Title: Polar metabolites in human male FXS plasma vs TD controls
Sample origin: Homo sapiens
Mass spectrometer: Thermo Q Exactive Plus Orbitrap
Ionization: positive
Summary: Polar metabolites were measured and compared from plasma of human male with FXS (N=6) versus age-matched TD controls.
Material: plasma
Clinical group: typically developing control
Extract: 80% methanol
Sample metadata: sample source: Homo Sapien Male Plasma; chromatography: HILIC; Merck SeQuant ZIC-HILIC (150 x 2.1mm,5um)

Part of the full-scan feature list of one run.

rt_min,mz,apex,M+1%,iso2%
6.55,156.113,1.8e5,-,-
6.55,316.190,1.3e5,-,-
6.55,225.144,1.3e5,-,-
6.55,88.095,9.4e4,-,-
6.55,249.144,9.1e4,-,-
6.55,333.168,8.9e4,-,-
6.55,170.065,8.6e4,-,-
6.55,178.072,8.4e4,-,-
6.55,203.102,8.2e4,-,-
6.55,224.139,6.9e4,-,-
6.55,224.112,6.7e4,-,-
6.57,82.066,1.8e5,-,-
6.57,416.373,1.5e5,-,-
6.57,154.086,1.3e5,-,-
6.57,333.003,1.2e5,-,-
6.57,180.087,8.9e4,-,-
6.60,311.021,5.7e5,-,-
6.60,313.018,3.0e5,23,90
6.60,191.102,2.8e5,-,-
6.60,155.081,2.7e5,-,-
6.60,179.118,1.9e5,-,-
6.60,143.118,1.4e5,-,-
6.60,175.086,1.2e5,-,-
6.60,112.112,1.1e5,-,-
6.60,108.045,9.5e4,-,-
6.60,252.191,9.2e4,-,-
6.60,520.508,8.4e4,-,-
6.60,116.118,7.9e4,-,-
6.62,124.076,1.5e5,-,-
6.62,228.134,1.2e5,-,-
6.62,188.091,9.7e4,-,-
6.62,278.247,9.4e4,-,-
6.62,71.061,9.2e4,-,-
6.64,116.056,3.9e5,-,-
6.64,182.129,2.5e5,-,-
6.64,255.155,2.1e5,-,-
6.64,268.186,1.9e5,-,-
6.64,257.148,1.2e5,-,-
6.64,192.138,1.1e5,-,-
6.64,169.072,1.1e5,-,-
